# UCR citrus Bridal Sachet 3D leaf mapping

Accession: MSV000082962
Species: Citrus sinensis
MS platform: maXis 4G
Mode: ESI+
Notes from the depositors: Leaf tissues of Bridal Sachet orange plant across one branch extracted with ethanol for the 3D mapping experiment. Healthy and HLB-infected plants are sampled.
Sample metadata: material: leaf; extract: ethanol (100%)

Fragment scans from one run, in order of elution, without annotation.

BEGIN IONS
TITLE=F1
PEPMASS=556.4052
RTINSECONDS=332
556.4113 100
175.1321 53
269.1108 39
257.0604 31
505.0844 31
298.9578 24
458.1414 24
238.1118 23
553.2886 23
430.7538 23
117.0912 22
382.1526 22
175.1064 21
371.0060 21
END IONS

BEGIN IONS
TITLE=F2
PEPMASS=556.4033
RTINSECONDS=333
117.0901 100
556.4032 62
135.0977 50
175.1394 32
347.2380 29
336.1913 28
234.1744 28
233.1811 27
174.8816 24
269.0983 22
97.0651 21
553.2939 21
257.1871 20
299.0939 20
END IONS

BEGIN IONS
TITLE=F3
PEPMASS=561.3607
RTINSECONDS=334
561.3641 100
559.3518 9
487.3371 5
316.0259 5
94.0711 4
117.0700 4
365.1622 4
382.4713 4
558.4089 4
281.1091 4
205.1050 3
393.2186 3
285.1597 3
403.2479 3
END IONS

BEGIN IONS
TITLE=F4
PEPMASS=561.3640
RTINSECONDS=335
561.3583 100
559.3479 16
471.7686 9
365.0457 9
149.0941 8
327.2199 8
443.1142 8
515.1947 8
117.0896 8
455.5079 8
557.3936 8
401.1482 8
525.0151 8
313.0688 7
END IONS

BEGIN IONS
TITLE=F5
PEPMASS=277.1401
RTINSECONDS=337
247.0268 100
226.0440 82
227.0910 82
209.0847 79
173.9823 76
266.0842 76
241.1681 61
133.1011 55
160.1096 55
131.0844 48
251.1000 42
207.0519 39
END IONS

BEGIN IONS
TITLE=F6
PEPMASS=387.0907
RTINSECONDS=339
387.0928 100
331.0750 69
371.2279 55
359.0660 50
346.1052 38
371.0466 36
313.0649 31
91.0526 30
210.8613 28
275.1899 27
123.0806 26
315.1372 26
341.0622 23
165.0534 22
END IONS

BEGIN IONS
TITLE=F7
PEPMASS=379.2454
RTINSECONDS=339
379.2453 100
377.1147 7
362.0854 5
262.8917 3
287.1445 3
279.1369 2
302.0348 2
226.0575 2
274.9969 2
342.1217 2
308.2732 2
377.6690 2
336.2498 2
241.1537 2
END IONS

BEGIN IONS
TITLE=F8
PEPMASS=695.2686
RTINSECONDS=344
323.1452 100
325.1962 73
395.0957 55
324.1475 45
693.3326 30
502.6740 23
365.0623 19
169.0182 18
625.1722 17
326.1974 17
396.1151 17
516.0403 17
335.9616 15
366.0551 15
END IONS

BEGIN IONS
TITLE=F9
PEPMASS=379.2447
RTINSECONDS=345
379.2444 100
372.1011 10
377.2375 8
175.9912 6
252.9390 6
195.0261 5
295.9310 5
201.9204 4
269.0164 4
182.9619 4
287.1137 4
295.9909 4
304.9401 4
307.1342 4
END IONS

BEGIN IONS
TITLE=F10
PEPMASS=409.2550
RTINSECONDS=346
409.2558 100
337.9882 7
117.0925 7
148.0732 6
209.1115 6
299.1867 6
353.0471 5
165.0746 4
307.1597 4
196.0843 4
349.2110 4
393.2122 4
274.8871 4
381.0658 4
END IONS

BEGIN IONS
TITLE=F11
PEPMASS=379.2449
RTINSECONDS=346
379.2426 100
323.1448 16
189.0427 10
176.9189 8
197.0441 8
242.0784 8
261.0422 8
247.0971 7
283.0970 7
177.0030 7
177.0538 7
316.9350 7
329.3855 7
357.1522 7
END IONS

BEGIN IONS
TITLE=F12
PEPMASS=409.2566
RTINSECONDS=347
409.2555 100
381.1534 13
233.1781 11
393.0777 10
380.4447 9
260.0282 9
289.1772 9
335.0820 9
334.9598 8
297.1282 8
191.0303 7
207.0171 7
196.1305 6
351.0508 6
END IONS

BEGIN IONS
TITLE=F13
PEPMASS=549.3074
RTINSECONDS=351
549.3000 100
526.5063 47
526.9978 23
547.2887 17
451.1598 15
398.1902 14
411.9350 14
281.1668 13
229.1241 11
307.1043 11
433.0775 11
454.7237 11
531.3004 11
547.3590 11
END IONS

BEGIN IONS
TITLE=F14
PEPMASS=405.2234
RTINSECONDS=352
405.2234 100
403.1430 14
373.0990 13
367.1836 11
277.2225 9
174.0738 9
374.1157 8
171.0973 7
188.0242 7
402.1874 7
273.1381 7
162.0501 7
99.0059 6
119.0835 6
END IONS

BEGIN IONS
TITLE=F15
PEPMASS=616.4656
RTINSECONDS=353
616.4684 100
175.1368 71
599.4310 67
291.2151 66
117.0886 62
233.1746 61
143.0864 45
395.1070 42
367.2756 38
504.9827 38
423.0753 37
222.9500 35
179.0091 33
221.0509 33
END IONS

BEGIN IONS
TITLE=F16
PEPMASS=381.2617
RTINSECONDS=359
381.2617 100
379.2362 12
133.0827 6
271.1029 6
165.0924 6
165.9713 5
272.0572 5
358.3202 4
236.9051 4
365.2298 4
81.0669 4
366.2318 3
291.1795 3
291.2008 2
END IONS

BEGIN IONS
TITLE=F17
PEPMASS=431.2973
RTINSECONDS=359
431.2995 100
415.2670 16
322.1111 11
343.1318 10
429.2719 10
312.9097 9
395.1338 9
226.9729 7
323.1530 7
323.1177 7
359.1052 7
399.0889 6
368.1975 6
268.0941 6
END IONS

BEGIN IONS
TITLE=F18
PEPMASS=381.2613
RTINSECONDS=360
381.2618 100
379.2164 17
365.2249 12
173.1200 10
308.9578 10
197.0956 8
330.2042 8
275.1560 8
208.1734 8
272.0953 8
277.2167 8
130.0485 7
231.1311 7
379.2830 7
END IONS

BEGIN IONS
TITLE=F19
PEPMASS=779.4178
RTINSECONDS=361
779.4179 100
551.2935 11
777.3967 10
194.1160 9
255.0970 7
625.1771 6
476.1896 6
539.3328 6
541.1520 6
340.1882 6
434.1770 6
211.1374 6
390.1872 6
165.0470 5
END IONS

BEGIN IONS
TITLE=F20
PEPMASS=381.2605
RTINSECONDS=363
381.2602 100
223.1384 16
301.0565 15
359.0839 15
334.1354 14
211.1298 12
202.9905 11
227.0558 11
379.2455 10
166.1223 9
257.1016 9
225.8486 7
351.8690 5
END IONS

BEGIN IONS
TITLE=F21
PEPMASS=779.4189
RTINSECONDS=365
779.4180 100
777.4009 14
469.2150 9
681.3641 7
561.3749 7
551.2725 6
470.2299 6
591.2712 6
448.0872 6
543.3695 6
103.0399 5
460.2490 5
471.7298 5
600.2833 5
END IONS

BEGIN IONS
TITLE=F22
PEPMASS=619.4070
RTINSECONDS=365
619.4009 100
617.3898 16
378.1844 10
315.0514 9
514.0602 9
385.9368 8
600.7620 8
576.1409 7
437.1887 7
450.9954 7
240.1788 7
375.1648 7
479.2968 7
97.0280 6
END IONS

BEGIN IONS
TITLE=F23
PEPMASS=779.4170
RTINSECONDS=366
777.4193 100
437.1998 81
333.2065 71
543.3547 56
438.2131 54
326.0735 47
418.2669 47
561.3719 47
277.0619 44
479.1875 43
242.1621 41
102.0667 40
481.3067 40
738.4357 40
END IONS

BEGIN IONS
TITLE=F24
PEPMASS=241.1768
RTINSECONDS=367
81.0302 100
139.0720 64
153.0866 40
140.0750 30
142.0597 26
183.1313 25
241.1733 23
125.0687 21
99.0432 11
201.0060 10
119.0811 9
223.1542 9
160.0662 9
168.1182 8
END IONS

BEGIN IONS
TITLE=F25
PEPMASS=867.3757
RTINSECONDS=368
453.1685 100
454.1690 24
455.1761 11
437.1922 5
456.1615 5
END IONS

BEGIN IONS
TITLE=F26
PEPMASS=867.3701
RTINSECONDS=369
453.1661 100
454.1689 33
455.1609 17
463.8202 8
729.7073 7
437.1857 7
456.1587 6
687.4205 6
231.2203 6
183.1201 5
453.2192 5
728.4082 5
748.2473 5
195.0615 4
END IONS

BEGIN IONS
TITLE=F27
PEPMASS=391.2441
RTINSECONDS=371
391.2455 100
389.1223 60
341.0662 16
359.0764 10
374.0922 9
360.0788 7
331.0750 6
373.0853 6
133.0649 6
273.0365 6
239.0295 5
204.0768 5
330.0767 5
129.0483 5
END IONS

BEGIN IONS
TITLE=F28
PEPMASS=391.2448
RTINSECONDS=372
391.2445 100
389.1204 46
316.0550 8
270.0695 6
356.0909 6
332.1626 5
359.0676 5
294.0014 5
340.1526 5
269.1721 5
309.1608 4
168.0722 4
344.0524 4
389.2455 4
END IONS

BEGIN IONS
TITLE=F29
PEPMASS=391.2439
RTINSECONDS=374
389.1207 100
374.1059 15
270.0877 11
359.0743 11
332.1007 9
342.0850 8
197.1017 8
341.0692 7
356.0951 7
341.1006 6
357.1869 6
376.1084 6
345.0774 6
313.0639 6
END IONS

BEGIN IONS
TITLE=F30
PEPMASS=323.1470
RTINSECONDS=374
323.1452 100
284.0743 11
314.1993 11
306.9656 10
131.0022 10
245.0918 10
147.0550 9
235.0519 8
239.1521 8
157.0764 8
215.0273 8
321.2179 8
303.1932 7
243.0023 7
END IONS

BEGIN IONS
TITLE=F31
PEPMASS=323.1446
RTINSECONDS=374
239.0039 100
251.0724 97
321.1358 90
223.0488 87
309.1819 87
197.9881 84
118.9726 77
147.0779 77
177.0214 77
304.9201 65
321.1952 65
110.9249 61
274.0609 58
285.0789 58
END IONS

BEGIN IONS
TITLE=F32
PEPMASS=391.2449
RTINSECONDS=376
391.2453 100
389.1217 20
359.0737 14
356.0896 4
341.0606 4
331.0774 3
389.2178 3
329.0631 3
313.0739 3
347.1816 3
271.1805 3
375.0991 3
250.0787 2
321.1855 2
END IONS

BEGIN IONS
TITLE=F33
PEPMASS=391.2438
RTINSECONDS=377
391.2441 100
389.1225 14
359.0739 5
331.0838 4
301.0311 2
374.1016 2
389.0805 2
288.0690 2
341.0616 2
271.1686 2
323.9909 2
325.0655 2
296.8839 2
149.0590 1
END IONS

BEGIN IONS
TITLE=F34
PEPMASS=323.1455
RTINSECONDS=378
147.0554 100
323.1435 22
131.0042 7
246.9782 7
238.0107 7
306.2643 7
168.1023 6
303.1369 6
151.0057 6
251.9824 6
259.0604 6
275.2024 5
321.2526 5
148.0601 5
END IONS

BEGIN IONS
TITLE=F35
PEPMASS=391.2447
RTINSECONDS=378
391.2431 100
389.1239 43
349.2013 8
331.0791 7
356.0880 7
313.0678 5
258.9310 5
360.0790 5
300.9133 5
286.0816 4
321.1721 4
163.0708 4
213.1637 4
341.0688 4
END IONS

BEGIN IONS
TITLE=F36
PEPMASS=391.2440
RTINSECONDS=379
391.2444 100
389.1210 38
359.0763 14
202.9946 10
331.0764 9
348.2034 9
377.0276 9
374.0950 9
342.1492 8
389.0352 8
283.0534 7
347.0171 6
375.0667 6
199.1262 6
END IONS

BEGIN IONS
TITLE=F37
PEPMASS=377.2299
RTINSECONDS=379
375.1017 100
206.0707 98
215.1582 84
255.0680 73
375.2011 71
343.0965 69
205.0551 67
325.2408 64
217.0920 58
343.0527 51
375.1500 51
342.0761 49
319.9398 47
189.0056 44
END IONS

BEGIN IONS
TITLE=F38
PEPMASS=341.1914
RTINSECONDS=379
223.1287 100
224.1300 25
296.2119 12
299.1105 11
232.0565 10
331.0056 9
89.0565 9
93.0696 8
150.9964 7
285.0758 5
END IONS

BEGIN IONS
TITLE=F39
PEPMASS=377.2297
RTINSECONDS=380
377.2299 100
375.1046 15
375.2136 9
253.8453 9
95.0144 7
96.0853 6
207.0164 6
263.0620 6
273.1364 6
171.1002 5
286.0909 5
290.1019 5
80.0505 4
319.9450 4
END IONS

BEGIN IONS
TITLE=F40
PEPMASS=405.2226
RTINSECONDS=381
405.2224 100
340.9276 11
261.1164 9
334.1583 8
293.1020 8
79.0567 8
387.1984 7
266.9557 7
337.8304 7
353.1614 7
332.1581 6
346.1451 6
145.0548 6
153.0920 6
END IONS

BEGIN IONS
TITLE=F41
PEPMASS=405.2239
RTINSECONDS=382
405.2212 100
387.2040 16
136.9146 10
368.2504 8
230.0986 7
177.0539 7
343.1299 7
294.2258 6
232.1302 6
362.1467 6
259.0160 6
403.1393 6
89.0577 5
357.0984 5
END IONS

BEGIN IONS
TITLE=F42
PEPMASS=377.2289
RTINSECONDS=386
377.2291 100
143.0537 12
317.8924 9
211.0532 8
243.8728 8
314.0903 8
281.0443 7
375.0304 7
187.1120 7
220.9689 7
358.2741 7
179.1037 6
291.0435 6
333.0103 6
END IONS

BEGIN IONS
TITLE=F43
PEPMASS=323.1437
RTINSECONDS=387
291.1971 100
145.1286 71
247.1193 69
162.0986 62
179.1406 62
163.0227 55
299.0378 55
292.1380 52
119.0888 48
194.1145 48
264.9905 38
321.1277 36
320.3994 31
107.0844 29
END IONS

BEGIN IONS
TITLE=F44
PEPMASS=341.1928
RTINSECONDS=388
223.1302 100
341.1895 35
224.1357 21
235.1700 13
221.0248 12
339.2070 11
248.9956 10
221.1311 8
223.0909 7
300.9050 7
159.1088 7
179.0523 7
105.0749 6
279.1667 6
END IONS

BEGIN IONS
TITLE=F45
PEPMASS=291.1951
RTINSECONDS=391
291.1986 100
125.0984 11
137.9739 10
255.1795 10
275.1999 10
196.0018 8
105.0705 8
204.0308 8
161.1323 7
116.9869 7
147.0765 7
205.0941 7
233.1097 7
84.9596 6
END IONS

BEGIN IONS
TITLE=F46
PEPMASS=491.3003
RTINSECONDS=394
489.3370 100
281.1709 9
211.1344 7
272.9866 7
473.2869 7
338.0733 6
396.8308 6
470.2207 6
187.1461 5
314.0515 5
268.8051 5
471.0339 5
341.9146 4
396.9866 4
END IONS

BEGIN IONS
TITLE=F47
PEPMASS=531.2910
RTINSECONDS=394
531.2890 100
251.1363 8
506.6997 8
87.0826 8
515.3730 7
404.9780 7
285.0814 7
248.1336 7
249.1356 6
307.2050 6
311.0612 6
212.1032 6
247.1225 6
516.3528 6
END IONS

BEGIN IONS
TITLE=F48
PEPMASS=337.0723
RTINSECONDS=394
337.0741 100
149.0027 5
167.0206 5
151.0100 5
297.0526 4
267.9981 4
227.1290 4
275.8514 4
223.1274 4
215.0490 4
265.0913 3
335.2440 3
281.1332 3
315.1083 3
END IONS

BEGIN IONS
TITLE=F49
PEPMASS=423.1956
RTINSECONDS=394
423.2018 100
199.1468 16
421.2084 11
285.0992 11
195.9763 10
348.0591 10
145.1213 9
116.9556 9
275.1272 9
123.0349 8
417.2481 8
421.1392 7
366.9145 7
229.1491 6
END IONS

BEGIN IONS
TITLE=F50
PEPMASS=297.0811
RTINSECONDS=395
283.0308 100
225.0385 74
281.0497 71
267.0015 36
268.9984 31
227.0174 30
135.0825 24
226.0418 22
191.0208 21
148.1253 18
179.0853 18
266.0334 18
284.0265 18
241.1800 17
END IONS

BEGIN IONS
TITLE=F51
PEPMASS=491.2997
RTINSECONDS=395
489.3387 100
491.2950 33
471.3375 14
281.1699 13
356.0898 10
217.0207 10
473.2865 10
462.2559 9
305.1922 9
472.3330 8
489.2681 8
272.9684 8
465.1460 8
248.8623 8
END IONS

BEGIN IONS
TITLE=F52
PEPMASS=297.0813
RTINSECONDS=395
283.0275 100
225.0426 93
266.9982 81
281.0496 38
284.0245 22
297.0852 22
248.9875 21
265.0159 19
223.0257 19
285.0238 16
205.0174 15
247.0148 13
214.1206 12
268.9792 11
END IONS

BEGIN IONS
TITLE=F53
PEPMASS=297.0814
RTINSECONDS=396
225.0398 100
283.0276 96
266.9953 95
226.0440 26
267.9989 24
284.0297 24
209.0079 22
281.0486 20
269.0005 19
285.0153 17
75.0260 15
248.9831 14
230.9998 12
263.1908 10
END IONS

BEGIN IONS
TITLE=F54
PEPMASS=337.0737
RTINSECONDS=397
337.0728 100
228.0386 7
226.0610 7
151.0096 5
196.0373 4
195.0351 4
225.0632 4
202.9196 3
218.8613 3
131.0074 3
335.2556 3
149.0103 3
93.0691 3
285.0271 3
END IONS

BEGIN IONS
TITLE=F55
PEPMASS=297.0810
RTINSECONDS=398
266.9962 100
283.0258 69
225.0395 68
227.0191 64
284.0291 42
87.0410 41
281.0461 36
238.9651 34
226.0174 32
199.0228 27
229.0083 27
200.0666 25
207.1840 24
226.0463 24
END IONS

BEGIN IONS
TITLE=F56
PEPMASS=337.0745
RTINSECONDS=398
337.0762 100
105.0679 10
207.0783 9
227.0430 9
151.0050 9
335.1529 9
167.1039 8
177.1442 7
206.0874 7
327.0749 7
157.1050 7
225.0381 7
224.9895 7
291.1378 7
END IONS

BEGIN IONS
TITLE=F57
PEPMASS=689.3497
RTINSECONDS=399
689.3463 100
465.2104 13
403.1447 9
383.2053 5
601.0438 5
189.0321 5
208.0913 5
107.0820 5
211.0923 5
164.1024 5
281.1748 5
288.1028 5
309.1862 5
379.2458 5
END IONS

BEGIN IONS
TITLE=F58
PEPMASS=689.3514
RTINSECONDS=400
689.3494 100
465.2058 12
466.2075 6
458.1302 5
561.3595 5
491.2958 5
318.9279 4
137.1345 4
207.1364 4
592.8903 4
120.0714 4
236.9721 4
281.1102 4
614.7553 4
END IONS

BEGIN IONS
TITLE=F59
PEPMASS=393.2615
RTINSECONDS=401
393.2607 100
375.1343 13
390.7131 12
339.1917 11
382.2246 11
391.2592 11
268.1006 10
364.9763 9
338.9998 9
391.1182 8
276.1253 8
332.0895 8
361.0805 8
223.0984 7
END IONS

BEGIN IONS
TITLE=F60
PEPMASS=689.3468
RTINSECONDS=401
689.3466 100
393.2505 13
282.1716 11
323.9508 11
260.1406 11
240.9040 10
465.2175 10
643.0020 10
431.6954 10
172.1196 9
364.7673 9
640.3485 9
517.1995 8
281.0770 8
END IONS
